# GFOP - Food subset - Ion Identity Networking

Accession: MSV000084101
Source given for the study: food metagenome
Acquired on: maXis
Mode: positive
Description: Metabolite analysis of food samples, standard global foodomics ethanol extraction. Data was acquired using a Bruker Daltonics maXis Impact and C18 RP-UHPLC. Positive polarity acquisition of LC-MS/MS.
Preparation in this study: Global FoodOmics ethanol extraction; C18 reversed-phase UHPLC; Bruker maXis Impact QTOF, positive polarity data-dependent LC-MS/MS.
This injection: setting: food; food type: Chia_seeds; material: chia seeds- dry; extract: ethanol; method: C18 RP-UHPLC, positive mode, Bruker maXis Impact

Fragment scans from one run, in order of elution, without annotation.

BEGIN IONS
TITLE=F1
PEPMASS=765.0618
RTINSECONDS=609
184.073 100
185.076 31
186.078 24
761.584 11
762.583 6
196.071 5
187.080 4
END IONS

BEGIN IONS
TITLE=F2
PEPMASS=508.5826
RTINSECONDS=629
508.582 100
506.570 4
END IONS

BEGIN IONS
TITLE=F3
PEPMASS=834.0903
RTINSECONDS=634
577.520 100
578.518 29
505.334 28
575.505 26
621.420 22
679.460 22
389.251 21
117.091 20
186.124 20
184.072 18
563.376 18
175.131 18
447.293 17
233.173 16
157.103 15
737.501 15
115.075 14
795.543 12
END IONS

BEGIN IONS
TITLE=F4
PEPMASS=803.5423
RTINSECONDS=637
146.981 100
747.494 98
623.502 97
601.521 42
748.496 30
624.505 30
184.073 15
602.523 12
164.992 10
86.097 10
659.595 6
749.504 5
465.238 5
625.518 4
END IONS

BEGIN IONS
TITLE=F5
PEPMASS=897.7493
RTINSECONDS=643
897.755 100
321.240 6
601.519 5
615.495 4
184.074 4
577.525 3
578.523 3
894.727 3
641.515 3
602.525 2
895.741 2
575.503 2
579.530 2
599.504 2
576.504 2
322.248 2
642.518 1
603.528 1
END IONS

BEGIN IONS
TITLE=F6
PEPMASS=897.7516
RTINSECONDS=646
897.753 100
321.238 7
601.516 5
615.493 4
894.727 3
577.517 3
602.529 3
641.512 3
184.074 2
895.743 2
578.520 2
603.532 2
579.529 2
616.500 1
893.730 1
576.505 1
642.520 1
784.599 1
END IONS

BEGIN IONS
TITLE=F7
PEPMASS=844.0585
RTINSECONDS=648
844.056 100
184.073 7
533.331 4
841.572 3
475.287 3
417.245 3
577.524 3
591.370 3
707.457 3
603.528 3
87.046 2
708.459 2
824.537 2
415.229 2
821.049 2
200.122 2
842.092 2
END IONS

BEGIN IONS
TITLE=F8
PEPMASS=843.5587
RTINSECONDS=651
843.556 100
184.074 8
417.252 5
603.535 4
87.046 4
475.289 4
649.413 3
533.324 3
707.454 3
117.090 3
END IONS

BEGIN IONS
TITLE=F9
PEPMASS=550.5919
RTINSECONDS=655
550.594 100
298.314 3
END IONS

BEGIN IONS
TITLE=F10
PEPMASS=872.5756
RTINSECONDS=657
872.575 100
575.505 12
601.520 9
577.517 8
707.452 5
184.072 5
157.123 4
602.520 3
765.504 3
475.288 3
578.511 3
649.412 3
417.251 2
117.089 2
806.569 2
591.361 2
576.503 2
533.325 2
END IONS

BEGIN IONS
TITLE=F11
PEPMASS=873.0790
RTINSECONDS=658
873.076 100
575.501 10
601.519 10
577.520 7
533.328 4
200.122 3
417.243 3
591.370 3
184.072 3
602.517 3
504.348 3
765.490 3
857.753 2
263.232 2
870.601 2
649.415 2
475.278 2
95.086 2
END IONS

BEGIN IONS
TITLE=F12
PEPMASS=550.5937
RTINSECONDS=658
550.593 100
298.310 3
END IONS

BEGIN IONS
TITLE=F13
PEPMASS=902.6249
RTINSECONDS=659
902.625 100
601.517 18
898.756 13
602.525 7
899.754 6
603.533 5
305.981 4
604.536 4
389.243 3
900.763 3
679.460 3
505.330 3
447.295 2
853.601 2
680.468 2
884.776 2
175.131 2
883.773 2
END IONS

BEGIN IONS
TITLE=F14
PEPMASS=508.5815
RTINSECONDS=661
508.580 100
506.531 11
END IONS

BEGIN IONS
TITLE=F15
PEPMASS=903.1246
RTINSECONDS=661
903.127 100
601.521 21
901.600 10
899.751 9
602.523 8
603.533 6
305.980 5
604.531 4
505.333 3
795.542 3
900.760 2
605.533 2
447.275 2
157.122 2
853.596 2
263.232 2
563.378 2
339.292 2
END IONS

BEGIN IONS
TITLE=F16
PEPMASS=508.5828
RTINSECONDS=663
508.585 100
506.523 20
END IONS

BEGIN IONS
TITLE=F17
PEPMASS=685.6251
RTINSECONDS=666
386.340 100
384.327 80
401.352 34
387.345 31
667.619 30
403.370 28
385.328 26
513.261 16
355.299 12
569.322 11
402.366 11
647.368 7
457.194 7
105.071 6
668.610 6
404.368 5
514.261 5
625.380 5
END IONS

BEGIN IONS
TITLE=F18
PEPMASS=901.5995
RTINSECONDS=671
901.598 100
601.521 30
898.754 20
897.755 17
603.532 10
602.527 8
604.535 7
899.757 6
591.377 6
881.581 5
883.779 4
475.289 4
649.415 4
625.259 3
592.380 3
339.291 3
765.500 3
538.266 3
END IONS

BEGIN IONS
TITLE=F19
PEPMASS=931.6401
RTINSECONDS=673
931.644 100
603.530 4
577.510 3
621.420 3
795.549 3
737.495 3
175.136 3
679.452 3
END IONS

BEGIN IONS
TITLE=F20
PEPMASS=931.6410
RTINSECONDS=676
931.634 100
533.329 3
200.120 3
605.546 3
603.529 3
591.367 3
599.495 3
117.090 3
175.135 3
766.511 3
417.247 3
765.513 2
928.146 2
261.170 2
447.292 2
215.143 2
END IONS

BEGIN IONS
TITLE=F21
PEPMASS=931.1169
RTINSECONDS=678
931.119 100
649.419 3
475.289 3
707.447 3
599.505 3
603.538 2
206.130 2
823.530 2
765.496 2
591.369 2
81.034 2
533.340 2
END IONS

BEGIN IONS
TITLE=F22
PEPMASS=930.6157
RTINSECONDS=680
930.616 100
928.151 4
591.370 3
603.531 3
928.645 3
707.459 3
475.290 3
533.331 3
765.477 2
417.249 2
339.290 2
708.465 2
649.412 2
END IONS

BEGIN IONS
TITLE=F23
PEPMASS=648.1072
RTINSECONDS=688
648.108 100
505.329 6
END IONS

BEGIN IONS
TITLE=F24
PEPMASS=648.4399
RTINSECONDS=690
648.442 100
648.104 99
648.771 65
647.758 18
647.426 16
END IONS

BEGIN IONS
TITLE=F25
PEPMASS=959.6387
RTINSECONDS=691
959.638 100
605.550 5
603.541 5
957.660 4
765.498 4
475.287 3
604.538 3
707.464 3
157.109 3
649.405 3
273.185 3
606.557 3
591.380 2
621.420 2
END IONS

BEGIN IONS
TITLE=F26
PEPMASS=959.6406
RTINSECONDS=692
959.641 100
605.549 6
87.047 5
707.467 4
157.111 4
287.189 3
957.168 3
765.490 3
603.533 3
END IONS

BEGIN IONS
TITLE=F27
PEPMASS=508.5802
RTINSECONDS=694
508.584 100
507.329 13
END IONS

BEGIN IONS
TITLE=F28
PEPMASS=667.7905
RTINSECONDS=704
667.787 100
649.642 3
438.292 3
198.997 3
END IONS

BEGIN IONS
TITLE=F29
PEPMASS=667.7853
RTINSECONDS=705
667.790 100
651.782 6
END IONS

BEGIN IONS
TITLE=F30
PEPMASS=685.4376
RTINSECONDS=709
685.436 100
683.446 1
END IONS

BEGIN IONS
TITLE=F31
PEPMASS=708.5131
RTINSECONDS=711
551.329 100
607.393 93
663.455 82
495.267 71
608.394 39
552.331 33
664.456 29
496.271 24
665.463 11
439.203 9
609.398 9
END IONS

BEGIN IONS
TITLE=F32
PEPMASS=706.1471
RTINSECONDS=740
706.146 100
706.484 93
705.801 16
705.462 14
END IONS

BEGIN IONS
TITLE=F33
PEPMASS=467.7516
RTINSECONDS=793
316.956 100
390.995 83
334.963 58
392.987 56
155.009 48
232.938 47
226.938 41
109.028 32
332.966 32
243.956 30
313.273 29
228.939 27
318.956 27
230.937 26
372.983 26
270.952 26
336.962 25
352.980 24
END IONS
